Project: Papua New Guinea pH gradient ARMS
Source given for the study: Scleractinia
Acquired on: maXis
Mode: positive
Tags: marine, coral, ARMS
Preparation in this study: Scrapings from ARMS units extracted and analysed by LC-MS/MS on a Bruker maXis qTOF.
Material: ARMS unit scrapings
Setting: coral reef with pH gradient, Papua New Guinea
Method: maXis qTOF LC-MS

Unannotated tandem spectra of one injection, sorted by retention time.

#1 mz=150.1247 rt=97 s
135.103 | 1000
134.096 | 360
120.077 | 282
118.065 | 129
134.940 | 129
136.119 | 111
150.125 | 109
119.068 | 103
121.090 | 99
106.003 | 97

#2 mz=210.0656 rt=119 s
160.074 | 1000
182.019 | 245
174.089 | 208
161.076 | 200
197.040 | 157
115.057 | 145
150.957 | 142
117.059 | 137
139.067 | 137
159.061 | 137
140.954 | 132
180.021 | 127
176.981 | 122
175.096 | 120
124.939 | 107
134.940 | 107
128.064 | 105
142.062 | 97
158.971 | 95

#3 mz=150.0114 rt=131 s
135.104 | 1000
137.976 | 171
122.020 | 146
136.108 | 146
120.078 | 124
128.022 | 117
122.110 | 110
134.096 | 92
60.968 | 74

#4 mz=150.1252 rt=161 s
134.095 | 1000
135.103 | 914
136.106 | 386
150.126 | 338
120.082 | 245
110.059 | 155
87.965 | 148
91.054 | 133
107.086 | 126
117.074 | 126
105.006 | 119
142.971 | 102
116.932 | 100
133.851 | 98
134.171 | 62
90.976 | 60
136.902 | 60

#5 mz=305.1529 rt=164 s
305.156 | 1000
216.917 | 101
189.923 | 98
232.931 | 95
209.971 | 89
101.953 | 86
131.095 | 86
194.110 | 84
130.063 | 78
255.912 | 75
298.943 | 75
169.021 | 73
218.891 | 73
257.078 | 73
192.927 | 66
203.022 | 60
213.882 | 60
227.880 | 58
252.934 | 58
237.135 | 56
258.997 | 53
210.860 | 47
177.915 | 46
219.091 | 32

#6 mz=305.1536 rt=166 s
305.157 | 1000
200.889 | 80
132.934 | 77
244.958 | 76
207.074 | 71
105.065 | 70
252.937 | 68
191.137 | 61
257.896 | 61
155.003 | 60
256.887 | 59
277.107 | 58
206.001 | 56
240.086 | 56
209.997 | 44
267.163 | 44
176.098 | 43
212.931 | 43
257.989 | 41
163.018 | 38
157.069 | 37
243.090 | 36
251.944 | 27
273.903 | 27
213.013 | 19

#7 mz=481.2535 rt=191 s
203.101 | 1000
225.937 | 929
310.985 | 845
239.113 | 831
328.226 | 817
223.143 | 761
282.982 | 746
396.177 | 746
168.156 | 690
369.224 | 676
224.101 | 648
258.984 | 648
468.283 | 648
195.090 | 634
196.097 | 605
281.104 | 605
218.102 | 578
282.062 | 578
351.995 | 578
477.749 | 578
159.106 | 563
172.091 | 507
373.081 | 507
371.226 | 493
390.946 | 493
371.994 | 479
352.029 | 422
170.921 | 408
360.839 | 394
479.203 | 366
167.151 | 225
277.137 | 225

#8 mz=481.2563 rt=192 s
295.061 | 1000
180.042 | 891
341.122 | 891
124.045 | 794
277.141 | 781
124.997 | 740
231.209 | 740
424.421 | 699
162.098 | 671
204.064 | 671
331.969 | 671
367.128 | 671
419.209 | 671
336.886 | 657
390.919 | 657
293.934 | 644
416.837 | 644
349.189 | 630
393.998 | 630
349.048 | 616
298.125 | 534
436.074 | 534
465.218 | 534
363.962 | 493
298.930 | 466
418.830 | 438
322.200 | 425
421.114 | 411
143.117 | 397
214.908 | 384
287.956 | 384
451.892 | 315
369.140 | 301
220.023 | 247
366.739 | 219

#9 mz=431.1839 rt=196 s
227.088 | 1000
228.090 | 156
162.924 | 131
355.874 | 118
228.117 | 106
120.994 | 104
111.119 | 100
256.084 | 100
279.914 | 100
157.052 | 97
415.115 | 95
429.252 | 95
324.057 | 93
225.064 | 90
283.927 | 90
310.905 | 90
169.174 | 88
232.087 | 85
127.032 | 81
188.921 | 81
171.126 | 80
292.914 | 80
289.051 | 78
251.054 | 76
214.914 | 74
298.194 | 74
370.226 | 71
336.871 | 67
312.901 | 66
411.143 | 66
238.178 | 64
389.067 | 64
426.756 | 64
230.900 | 62
159.104 | 59
313.218 | 59

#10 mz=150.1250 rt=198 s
135.103 | 1000
150.129 | 393
134.096 | 366
120.083 | 213
108.081 | 124
117.072 | 97
46.038 | 94
136.109 | 94
95.068 | 82
101.013 | 73
107.076 | 69
94.066 | 68
104.011 | 68
121.079 | 53
106.059 | 44
124.018 | 31
139.923 | 27

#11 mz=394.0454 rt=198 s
292.964 | 1000
274.959 | 576
208.071 | 373
293.970 | 362
193.048 | 201
286.940 | 155
275.959 | 148
302.950 | 135
123.045 | 132
222.985 | 132
387.154 | 130
180.076 | 128
269.948 | 128
165.091 | 126
391.194 | 124
179.185 | 121
194.046 | 115
111.081 | 113
176.046 | 113
294.893 | 113
306.983 | 113
328.886 | 113
175.035 | 110
184.088 | 110
116.069 | 104
241.934 | 104
274.912 | 104
305.023 | 104
209.076 | 99
256.951 | 99
267.163 | 97
234.915 | 95
214.150 | 91
281.181 | 88
223.033 | 86
334.978 | 86

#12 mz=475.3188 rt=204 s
475.324 | 1000
242.925 | 214
411.409 | 198
277.100 | 187
356.779 | 164
332.094 | 161
444.278 | 153
211.988 | 148
270.926 | 148
311.202 | 142
225.079 | 139
252.159 | 136
94.068 | 131
354.961 | 131
269.987 | 123
311.153 | 123
323.172 | 123
278.238 | 120
279.122 | 120
323.003 | 120
410.122 | 120
431.125 | 120
187.098 | 117
252.997 | 117
271.113 | 114
358.088 | 111
240.922 | 109
259.752 | 106
291.903 | 106
312.950 | 106
330.059 | 106
107.967 | 103
402.212 | 103
195.117 | 100
227.084 | 100
226.113 | 97
